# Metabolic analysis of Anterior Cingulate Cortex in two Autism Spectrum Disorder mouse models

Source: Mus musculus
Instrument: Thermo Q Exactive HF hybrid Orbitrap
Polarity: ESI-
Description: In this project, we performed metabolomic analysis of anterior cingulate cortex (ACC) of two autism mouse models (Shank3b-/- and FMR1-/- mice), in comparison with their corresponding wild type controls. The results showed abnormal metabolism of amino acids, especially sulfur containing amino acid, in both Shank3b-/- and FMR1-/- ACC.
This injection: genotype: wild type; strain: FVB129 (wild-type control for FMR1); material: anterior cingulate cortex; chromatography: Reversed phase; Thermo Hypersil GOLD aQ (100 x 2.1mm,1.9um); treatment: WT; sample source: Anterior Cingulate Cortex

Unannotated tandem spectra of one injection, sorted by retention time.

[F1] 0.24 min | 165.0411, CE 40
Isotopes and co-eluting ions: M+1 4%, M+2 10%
| m/z | rel. int. |
|---|---|
| 149.0099 | 100 |
| 165.0414 | 18 |
| 74.9909 | 10 |
| 91.0218 | 6 |

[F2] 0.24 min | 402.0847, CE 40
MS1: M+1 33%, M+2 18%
| m/z | rel. int. |
|---|---|
| 279.6735 | 100 |
| 171.4299 | 92 |
| 85.9895 | 89 |
| 223.9810 | 87 |
| 91.5788 | 78 |
| 50.6708 | 77 |
| 64.0844 | 77 |
| 56.3586 | 77 |

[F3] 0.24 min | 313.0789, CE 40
| m/z | rel. int. |
|---|---|
| 91.0227 | 100 |
| 118.5379 | 51 |
| 136.3362 | 51 |
| 266.5481 | 51 |
| 187.5498 | 51 |
| 166.2627 | 50 |
| 182.7594 | 48 |
| 72.6214 | 45 |
| 78.3529 | 40 |

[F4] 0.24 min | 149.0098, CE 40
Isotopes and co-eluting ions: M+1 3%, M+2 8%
| m/z | rel. int. |
|---|---|
| 149.0096 | 100 |
| 74.9903 | 29 |
| 57.3646 | 24 |
| 103.3888 | 23 |
| 52.5924 | 19 |

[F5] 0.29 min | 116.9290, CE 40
| m/z | rel. int. |
|---|---|
| 116.9289 | 100 |
| 101.1381 | 24 |
| 55.7809 | 22 |
| 73.9828 | 21 |
| 57.8260 | 21 |

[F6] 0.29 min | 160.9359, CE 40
| m/z | rel. int. |
|---|---|
| 76.3215 | 100 |
| 93.1830 | 88 |
| 67.5054 | 87 |
| 79.7009 | 86 |
| 94.9426 | 85 |
| 51.2906 | 80 |
| 57.9160 | 77 |
| 75.5620 | 77 |
| 146.0491 | 74 |
| 69.4426 | 73 |

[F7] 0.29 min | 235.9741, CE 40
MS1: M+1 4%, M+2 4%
| m/z | rel. int. |
|---|---|
| 133.9336 | 100 |
| 207.4626 | 97 |
| 56.1352 | 89 |
| 101.9268 | 84 |

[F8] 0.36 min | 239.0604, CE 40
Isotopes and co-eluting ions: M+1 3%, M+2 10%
| m/z | rel. int. |
|---|---|
| 223.0287 | 100 |
| 91.0224 | 9 |
| 74.9911 | 5 |

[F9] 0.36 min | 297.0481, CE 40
| m/z | rel. int. |
|---|---|
| 297.0468 | 100 |
| 149.0098 | 76 |
| 264.9868 | 37 |
| 61.3247 | 22 |
| 100.6137 | 21 |
| 78.5185 | 20 |

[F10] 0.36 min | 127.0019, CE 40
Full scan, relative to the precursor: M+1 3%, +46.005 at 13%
| m/z | rel. int. |
|---|---|
| 118.9309 | 100 |
| 62.4729 | 90 |

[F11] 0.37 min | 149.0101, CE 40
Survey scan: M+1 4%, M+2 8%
| m/z | rel. int. |
|---|---|
| 149.0103 | 100 |
| 107.0168 | 39 |
| 74.9910 | 38 |
| 91.9789 | 27 |

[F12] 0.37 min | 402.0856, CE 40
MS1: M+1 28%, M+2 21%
| m/z | rel. int. |
|---|---|
| 206.4379 | 100 |
| 105.0266 | 99 |
| 345.0373 | 97 |
| 269.7575 | 93 |
| 62.5336 | 78 |

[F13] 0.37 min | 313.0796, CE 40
| m/z | rel. int. |
|---|---|
| 302.3053 | 100 |
| 91.0220 | 81 |
| 115.8930 | 50 |
| 203.7906 | 47 |
| 110.0194 | 44 |
| 247.8892 | 43 |
| 221.9890 | 43 |

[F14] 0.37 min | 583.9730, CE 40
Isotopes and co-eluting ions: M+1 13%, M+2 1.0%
| m/z | rel. int. |
|---|---|
| 251.2412 | 100 |
| 391.0100 | 92 |
| 65.9370 | 87 |
| 102.8627 | 85 |
| 62.0060 | 82 |
| 66.0042 | 82 |

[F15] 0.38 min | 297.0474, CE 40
| m/z | rel. int. |
|---|---|
| 297.0478 | 100 |
| 149.0098 | 69 |
| 264.9852 | 46 |
| 281.0141 | 17 |

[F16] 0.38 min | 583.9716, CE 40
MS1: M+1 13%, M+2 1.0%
| m/z | rel. int. |
|---|---|
| 302.3075 | 100 |
| 186.2137 | 73 |
| 355.6538 | 70 |
| 129.9095 | 66 |

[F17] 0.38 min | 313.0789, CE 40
| m/z | rel. int. |
|---|---|
| 91.0226 | 100 |
| 244.2821 | 69 |
| 73.9435 | 64 |
| 110.0108 | 53 |
| 179.8703 | 51 |

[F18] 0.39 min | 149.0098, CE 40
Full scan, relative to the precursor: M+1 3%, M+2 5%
| m/z | rel. int. |
|---|---|
| 149.0097 | 100 |
| 124.4580 | 29 |
| 118.3138 | 28 |
| 85.5269 | 27 |
| 116.5257 | 26 |
| 69.6050 | 25 |
| 74.9912 | 24 |
| 51.1969 | 24 |

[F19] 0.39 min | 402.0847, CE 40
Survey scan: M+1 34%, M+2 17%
| m/z | rel. int. |
|---|---|
| 330.3672 | 100 |
| 208.1826 | 96 |
| 324.7438 | 83 |
| 63.9041 | 82 |
| 346.6720 | 79 |

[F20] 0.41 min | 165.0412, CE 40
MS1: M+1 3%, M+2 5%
| m/z | rel. int. |
|---|---|
| 149.0099 | 100 |
| 165.0416 | 14 |
| 74.9909 | 11 |
| 93.0014 | 7 |
| 150.0110 | 4 |

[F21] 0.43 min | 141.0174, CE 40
| m/z | rel. int. |
|---|---|
| 120.7533 | 100 |
| 75.5972 | 88 |

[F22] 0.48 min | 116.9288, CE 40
| m/z | rel. int. |
|---|---|
| 116.9290 | 100 |
| 99.9262 | 44 |
| 51.8541 | 13 |
| 100.4796 | 12 |

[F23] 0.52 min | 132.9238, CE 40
| m/z | rel. int. |
|---|---|
| 115.9211 | 100 |
| 116.9209 | 4 |

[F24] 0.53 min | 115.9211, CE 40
| m/z | rel. int. |
|---|---|
| 115.9210 | 100 |
| 99.9261 | 42 |

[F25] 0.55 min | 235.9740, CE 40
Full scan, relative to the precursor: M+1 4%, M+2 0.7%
| m/z | rel. int. |
|---|---|
| 59.0140 | 100 |
| 191.9846 | 8 |
| 235.9739 | 4 |

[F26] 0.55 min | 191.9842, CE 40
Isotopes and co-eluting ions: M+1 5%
| m/z | rel. int. |
|---|---|
| 59.0140 | 100 |
| 107.9266 | 6 |

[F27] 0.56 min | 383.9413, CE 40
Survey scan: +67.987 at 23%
| m/z | rel. int. |
|---|---|
| 59.0140 | 100 |
| 235.9737 | 42 |
| 207.9790 | 19 |
| 193.9638 | 16 |
| 177.9686 | 8 |
| 191.9857 | 5 |
| 234.9772 | 5 |
| 302.2936 | 4 |

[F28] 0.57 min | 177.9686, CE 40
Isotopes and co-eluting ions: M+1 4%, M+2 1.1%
| m/z | rel. int. |
|---|---|
| 59.0140 | 100 |

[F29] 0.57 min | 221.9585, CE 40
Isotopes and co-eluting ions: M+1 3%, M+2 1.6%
| m/z | rel. int. |
|---|---|
| 59.0140 | 100 |
| 177.9686 | 55 |
| 91.9321 | 5 |
| 90.9236 | 4 |

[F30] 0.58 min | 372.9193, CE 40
| m/z | rel. int. |
|---|---|
| 59.0141 | 100 |
| 236.9730 | 22 |
| 235.9745 | 11 |
| 302.2830 | 10 |
| 193.9635 | 9 |
| 60.0174 | 9 |
| 330.9135 | 8 |
| 61.9884 | 8 |
| 194.9639 | 7 |
| 238.9703 | 6 |

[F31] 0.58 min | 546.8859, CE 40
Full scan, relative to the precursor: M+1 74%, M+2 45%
| m/z | rel. int. |
|---|---|
| 59.0141 | 100 |
| 60.0828 | 74 |
| 387.7851 | 67 |
| 50.9008 | 65 |

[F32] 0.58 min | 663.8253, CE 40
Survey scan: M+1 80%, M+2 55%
| m/z | rel. int. |
|---|---|
| 394.0396 | 100 |
| 642.2061 | 100 |
| 650.0872 | 99 |
| 182.1188 | 94 |
| 372.0004 | 94 |

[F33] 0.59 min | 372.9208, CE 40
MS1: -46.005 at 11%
| m/z | rel. int. |
|---|---|
| 59.0140 | 100 |
| 236.9728 | 20 |
| 193.9636 | 15 |
| 194.9635 | 9 |
| 330.9105 | 9 |
| 238.9718 | 8 |
| 61.9885 | 8 |
| 172.9578 | 6 |
| 235.9749 | 6 |
| 176.9509 | 5 |

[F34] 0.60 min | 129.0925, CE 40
| m/z | rel. int. |
|---|---|
| 129.0925 | 100 |
| 95.8313 | 81 |
| 122.4993 | 80 |
| 52.1905 | 79 |
| 104.2142 | 78 |

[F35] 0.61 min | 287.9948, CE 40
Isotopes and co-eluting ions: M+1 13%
| m/z | rel. int. |
|---|---|
| 59.0141 | 100 |
| 194.7048 | 14 |
| 98.2397 | 14 |
| 56.1080 | 13 |
| 74.7313 | 13 |
| 141.6089 | 13 |

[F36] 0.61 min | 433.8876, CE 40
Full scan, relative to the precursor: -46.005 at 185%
| m/z | rel. int. |
|---|---|
| 258.8845 | 100 |
| 334.2587 | 95 |
| 131.7842 | 88 |
| 110.9537 | 88 |
| 192.5694 | 87 |
| 114.1855 | 87 |
| 63.7924 | 87 |
| 57.7488 | 83 |
| 87.4552 | 83 |
| 145.5688 | 78 |

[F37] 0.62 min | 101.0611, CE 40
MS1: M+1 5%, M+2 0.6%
| m/z | rel. int. |
|---|---|
| 101.0611 | 100 |
| 68.9983 | 3 |

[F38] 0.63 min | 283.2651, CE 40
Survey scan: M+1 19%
| m/z | rel. int. |
|---|---|
| 283.2649 | 100 |
| 283.1881 | 1 |
| 283.3378 | 1 |

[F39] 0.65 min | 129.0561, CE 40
| m/z | rel. int. |
|---|---|
| 88.9191 | 100 |

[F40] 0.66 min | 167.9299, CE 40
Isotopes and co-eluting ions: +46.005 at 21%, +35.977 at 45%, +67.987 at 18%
| m/z | rel. int. |
|---|---|
| 70.9006 | 100 |
| 107.1698 | 96 |

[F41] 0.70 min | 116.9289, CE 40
| m/z | rel. int. |
|---|---|
| 116.9288 | 100 |
| 99.9261 | 34 |
| 100.9264 | 2 |

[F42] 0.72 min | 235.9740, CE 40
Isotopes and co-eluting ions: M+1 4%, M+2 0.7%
| m/z | rel. int. |
|---|---|
| 59.0140 | 100 |
| 191.9846 | 8 |
| 235.9741 | 5 |

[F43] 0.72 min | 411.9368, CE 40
| m/z | rel. int. |
|---|---|
| 59.0140 | 100 |
| 235.9738 | 56 |
| 234.9750 | 21 |
| 175.8745 | 14 |
| 402.8021 | 14 |
| 80.0338 | 13 |

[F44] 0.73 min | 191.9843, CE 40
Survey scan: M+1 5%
| m/z | rel. int. |
|---|---|
| 59.0140 | 100 |
| 107.9265 | 8 |

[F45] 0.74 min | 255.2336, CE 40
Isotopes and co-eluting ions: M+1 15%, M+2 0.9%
| m/z | rel. int. |
|---|---|
| 255.2337 | 100 |
| 237.2214 | 1 |

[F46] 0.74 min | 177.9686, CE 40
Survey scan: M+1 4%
| m/z | rel. int. |
|---|---|
| 59.0140 | 100 |
| 90.9239 | 4 |

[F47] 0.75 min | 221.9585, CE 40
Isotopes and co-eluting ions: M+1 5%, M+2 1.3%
| m/z | rel. int. |
|---|---|
| 59.0140 | 100 |
| 177.9686 | 47 |
| 151.9543 | 6 |
| 61.9310 | 5 |

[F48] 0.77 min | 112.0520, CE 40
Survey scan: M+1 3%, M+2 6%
| m/z | rel. int. |
|---|---|
| 112.0520 | 100 |
| 54.2012 | 4 |

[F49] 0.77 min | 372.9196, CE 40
| m/z | rel. int. |
|---|---|
| 59.0140 | 100 |
| 236.9749 | 17 |
| 73.9300 | 16 |
| 60.0174 | 16 |
| 244.0795 | 15 |
| 69.1034 | 14 |

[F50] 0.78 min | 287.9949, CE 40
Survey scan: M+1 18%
| m/z | rel. int. |
|---|---|
| 59.0140 | 100 |
| 60.3937 | 13 |
| 109.0766 | 12 |
| 98.5364 | 12 |
| 62.4374 | 11 |
| 52.2775 | 10 |

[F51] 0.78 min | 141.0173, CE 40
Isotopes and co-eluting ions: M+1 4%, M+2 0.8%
| m/z | rel. int. |
|---|---|
| 59.0140 | 100 |
| 111.8507 | 10 |
| 98.1013 | 9 |

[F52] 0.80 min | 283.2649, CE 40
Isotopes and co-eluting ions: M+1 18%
| m/z | rel. int. |
|---|---|
| 283.2649 | 100 |
| 70.8153 | 1 |

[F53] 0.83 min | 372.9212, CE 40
| m/z | rel. int. |
|---|---|
| 59.0140 | 100 |
| 302.2776 | 23 |
| 209.8072 | 18 |
| 236.9734 | 17 |
| 101.0936 | 16 |
| 302.3093 | 15 |
| 94.0878 | 14 |

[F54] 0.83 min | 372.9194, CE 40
| m/z | rel. int. |
|---|---|
| 59.0141 | 100 |
| 129.9070 | 19 |
| 236.9723 | 18 |
| 333.7257 | 17 |

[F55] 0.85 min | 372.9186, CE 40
| m/z | rel. int. |
|---|---|
| 59.0141 | 100 |
| 236.9721 | 28 |
| 283.0384 | 19 |
| 328.9626 | 18 |

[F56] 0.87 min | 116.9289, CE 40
| m/z | rel. int. |
|---|---|
| 116.9288 | 100 |
| 99.9261 | 34 |
| 100.9262 | 1 |

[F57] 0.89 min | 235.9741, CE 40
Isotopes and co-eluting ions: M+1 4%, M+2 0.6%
| m/z | rel. int. |
|---|---|
| 59.0140 | 100 |
| 191.9844 | 8 |
| 235.9741 | 5 |

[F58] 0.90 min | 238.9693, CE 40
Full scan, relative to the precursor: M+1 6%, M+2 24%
| m/z | rel. int. |
|---|---|
| 59.0140 | 100 |
| 116.9289 | 31 |
| 194.9066 | 27 |
| 142.9249 | 9 |
| 211.9471 | 6 |
| 238.9693 | 5 |
| 176.8958 | 5 |

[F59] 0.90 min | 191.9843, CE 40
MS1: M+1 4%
| m/z | rel. int. |
|---|---|
| 59.0140 | 100 |
| 107.9264 | 6 |

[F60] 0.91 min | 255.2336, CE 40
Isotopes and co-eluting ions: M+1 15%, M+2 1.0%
| m/z | rel. int. |
|---|---|
| 255.2336 | 100 |
| 255.1707 | 1 |
| 255.3103 | 1 |
| 255.1416 | 1 |
| 255.2999 | 1 |

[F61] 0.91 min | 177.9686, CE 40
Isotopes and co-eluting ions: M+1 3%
| m/z | rel. int. |
|---|---|
| 59.0140 | 100 |

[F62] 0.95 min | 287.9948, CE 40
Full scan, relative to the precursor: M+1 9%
| m/z | rel. int. |
|---|---|
| 59.0141 | 100 |
| 71.6338 | 16 |
| 127.3343 | 15 |
| 65.0035 | 14 |
| 69.7302 | 13 |
| 54.7068 | 12 |
| 68.9085 | 12 |

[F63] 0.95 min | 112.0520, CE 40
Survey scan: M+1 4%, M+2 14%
| m/z | rel. int. |
|---|---|
| 112.0520 | 100 |
| 76.7923 | 8 |
| 103.2078 | 6 |

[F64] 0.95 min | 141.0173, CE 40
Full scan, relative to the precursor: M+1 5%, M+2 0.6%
| m/z | rel. int. |
|---|---|
| 59.0140 | 100 |
| 109.9284 | 11 |
| 107.4028 | 10 |
| 67.6076 | 10 |
| 85.5281 | 10 |
| 127.1824 | 9 |
| 110.2305 | 9 |
| 101.1425 | 8 |

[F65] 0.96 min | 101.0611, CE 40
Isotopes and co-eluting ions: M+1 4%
| m/z | rel. int. |
|---|---|
| 101.0611 | 100 |
| 57.0344 | 3 |

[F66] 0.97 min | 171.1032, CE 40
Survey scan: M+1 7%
| m/z | rel. int. |
|---|---|
| 171.1031 | 100 |
| 127.1135 | 7 |

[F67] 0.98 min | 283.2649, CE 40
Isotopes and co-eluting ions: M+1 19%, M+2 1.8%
| m/z | rel. int. |
|---|---|
| 283.2649 | 100 |
| 283.3396 | 1 |
| 283.1689 | 1 |
| 283.3217 | 1 |

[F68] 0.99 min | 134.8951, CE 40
| m/z | rel. int. |
|---|---|
| 134.8951 | 100 |
| 99.9263 | 4 |
| 85.0745 | 3 |

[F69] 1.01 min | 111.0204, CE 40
| m/z | rel. int. |
|---|---|
| 111.0204 | 100 |
| 72.9367 | 31 |

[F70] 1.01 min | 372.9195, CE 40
| m/z | rel. int. |
|---|---|
| 59.0140 | 100 |
| 236.9730 | 38 |
| 209.9953 | 21 |
| 194.9648 | 19 |
| 172.9645 | 17 |
| 51.9955 | 15 |

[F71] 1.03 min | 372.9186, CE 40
| m/z | rel. int. |
|---|---|
| 59.0140 | 100 |
| 302.2865 | 20 |
| 307.9682 | 19 |
| 174.9342 | 18 |
| 50.9368 | 17 |
| 313.1974 | 16 |
| 52.0762 | 15 |

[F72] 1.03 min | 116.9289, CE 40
| m/z | rel. int. |
|---|---|
| 116.9288 | 100 |
| 99.9261 | 32 |
| 100.9263 | 2 |

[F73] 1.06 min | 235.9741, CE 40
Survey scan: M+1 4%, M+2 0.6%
| m/z | rel. int. |
|---|---|
| 59.0140 | 100 |
| 191.9844 | 8 |
| 235.9740 | 5 |

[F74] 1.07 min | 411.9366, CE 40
| m/z | rel. int. |
|---|---|
| 59.0141 | 100 |
| 235.9742 | 52 |
| 302.2951 | 22 |
| 234.9775 | 21 |
| 191.9855 | 15 |
| 117.8884 | 11 |
| 352.9390 | 11 |

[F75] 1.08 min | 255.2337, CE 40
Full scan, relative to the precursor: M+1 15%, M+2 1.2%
| m/z | rel. int. |
|---|---|
| 255.2338 | 100 |
| 255.2977 | 1 |
| 255.1528 | 1 |
| 255.2848 | 1 |

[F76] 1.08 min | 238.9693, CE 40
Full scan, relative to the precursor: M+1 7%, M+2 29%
| m/z | rel. int. |
|---|---|
| 59.0141 | 100 |
| 116.9290 | 51 |
| 194.9067 | 40 |
| 142.9252 | 13 |
| 176.8959 | 9 |
| 211.9455 | 6 |
| 220.9031 | 6 |
| 152.9329 | 5 |
| 195.9073 | 4 |

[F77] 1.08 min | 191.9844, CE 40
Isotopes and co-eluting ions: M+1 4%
| m/z | rel. int. |
|---|---|
| 59.0141 | 100 |
| 107.9268 | 7 |

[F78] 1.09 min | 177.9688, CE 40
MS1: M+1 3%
| m/z | rel. int. |
|---|---|
| 59.0141 | 100 |

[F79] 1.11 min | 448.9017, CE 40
| m/z | rel. int. |
|---|---|
| 225.4646 | 100 |
| 363.6863 | 98 |
| 50.2486 | 89 |
| 61.2050 | 81 |
| 57.2059 | 78 |
| 58.4446 | 78 |

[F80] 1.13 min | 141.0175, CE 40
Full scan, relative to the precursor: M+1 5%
| m/z | rel. int. |
|---|---|
| 59.0141 | 100 |
| 107.7300 | 13 |
| 106.4441 | 13 |
| 51.5289 | 11 |
| 69.0830 | 10 |

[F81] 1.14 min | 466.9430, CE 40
| m/z | rel. int. |
|---|---|
| 318.2409 | 100 |
| 80.0999 | 94 |
| 175.1578 | 85 |
| 68.9625 | 83 |
| 255.7439 | 80 |

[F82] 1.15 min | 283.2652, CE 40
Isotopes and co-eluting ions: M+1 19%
| m/z | rel. int. |
|---|---|
| 283.2650 | 100 |
| 78.9591 | 1 |

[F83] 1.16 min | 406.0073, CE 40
| m/z | rel. int. |
|---|---|
| 302.2897 | 100 |
| 403.9263 | 70 |
| 149.1457 | 53 |
| 85.6940 | 52 |
| 156.2292 | 49 |

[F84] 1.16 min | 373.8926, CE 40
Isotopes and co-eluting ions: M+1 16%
| m/z | rel. int. |
|---|---|
| 59.0140 | 100 |
| 75.7095 | 87 |
| 104.3603 | 85 |
| 129.9162 | 84 |
| 90.2228 | 73 |
| 127.5137 | 71 |
| 99.9252 | 71 |
| 70.1692 | 70 |

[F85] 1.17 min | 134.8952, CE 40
| m/z | rel. int. |
|---|---|
| 134.8951 | 100 |
| 99.9263 | 5 |
| 75.0089 | 1 |

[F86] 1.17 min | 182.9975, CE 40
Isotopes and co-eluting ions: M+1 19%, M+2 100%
| m/z | rel. int. |
|---|---|
| 80.9655 | 100 |
| 99.9264 | 72 |
| 182.9972 | 55 |
| 101.0246 | 55 |
| 115.9210 | 49 |
| 119.0551 | 13 |
| 110.1402 | 12 |
| 80.9017 | 12 |
| 167.8514 | 12 |

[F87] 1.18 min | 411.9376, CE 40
| m/z | rel. int. |
|---|---|
| 59.0139 | 100 |
| 78.9595 | 57 |
| 391.2371 | 54 |
| 87.9059 | 46 |
| 235.9721 | 45 |
| 394.2021 | 45 |
| 273.8578 | 45 |
| 292.9967 | 44 |
| 190.2325 | 44 |

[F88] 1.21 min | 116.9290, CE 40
| m/z | rel. int. |
|---|---|
| 116.9289 | 100 |
| 99.9262 | 32 |

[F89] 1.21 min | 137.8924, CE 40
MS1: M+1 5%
| m/z | rel. int. |
|---|---|
| 137.8923 | 100 |
| 100.9263 | 5 |

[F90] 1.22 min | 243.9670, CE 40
| m/z | rel. int. |
|---|---|
| 124.0077 | 100 |
| 79.9576 | 11 |
| 78.9594 | 6 |
| 96.9605 | 5 |

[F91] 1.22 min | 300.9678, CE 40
| m/z | rel. int. |
|---|---|
| 124.0077 | 100 |
| 132.0307 | 16 |
| 121.9924 | 14 |
| 79.9576 | 13 |
| 78.9594 | 9 |
| 258.9560 | 8 |

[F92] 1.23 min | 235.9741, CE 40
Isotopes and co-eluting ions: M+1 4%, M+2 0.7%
| m/z | rel. int. |
|---|---|
| 59.0140 | 100 |
| 191.9845 | 8 |
| 235.9739 | 5 |

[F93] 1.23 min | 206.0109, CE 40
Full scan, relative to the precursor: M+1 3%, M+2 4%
| m/z | rel. int. |
|---|---|
| 124.0077 | 100 |
| 79.9576 | 11 |
| 107.9266 | 7 |
| 119.9766 | 5 |
| 90.9240 | 5 |

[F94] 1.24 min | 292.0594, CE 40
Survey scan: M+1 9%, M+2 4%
| m/z | rel. int. |
|---|---|
| 124.0078 | 100 |
| 79.9577 | 7 |
| 145.0622 | 7 |
| 292.0592 | 4 |

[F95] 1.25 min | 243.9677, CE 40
| m/z | rel. int. |
|---|---|
| 124.0078 | 100 |
| 99.9262 | 49 |
| 78.9593 | 18 |
| 90.9339 | 18 |
| 79.9574 | 11 |
| 115.9290 | 8 |
| 197.9720 | 8 |
| 132.0304 | 7 |
| 82.0302 | 7 |
| 173.9629 | 7 |

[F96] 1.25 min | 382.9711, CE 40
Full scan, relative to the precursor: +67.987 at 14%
| m/z | rel. int. |
|---|---|
| 124.0076 | 100 |
| 205.9644 | 18 |
| 59.0142 | 15 |
| 197.9736 | 12 |

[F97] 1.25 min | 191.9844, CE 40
| m/z | rel. int. |
|---|---|
| 59.0140 | 100 |
| 124.0077 | 25 |
| 107.9268 | 7 |
| 91.9317 | 5 |
| 147.9581 | 4 |

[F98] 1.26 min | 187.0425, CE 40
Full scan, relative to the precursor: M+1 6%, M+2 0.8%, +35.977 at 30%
| m/z | rel. int. |
|---|---|
| 187.0423 | 100 |
| 115.0211 | 83 |
| 71.0141 | 4 |

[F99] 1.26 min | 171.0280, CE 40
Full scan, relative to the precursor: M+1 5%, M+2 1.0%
| m/z | rel. int. |
|---|---|
| 89.0247 | 100 |

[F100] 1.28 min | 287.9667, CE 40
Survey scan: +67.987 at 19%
| m/z | rel. int. |
|---|---|
| 59.0141 | 100 |
| 205.9635 | 79 |
| 124.0077 | 45 |
| 107.9268 | 35 |
| 90.9240 | 24 |
| 139.9974 | 15 |
| 113.1527 | 13 |
| 91.9315 | 12 |
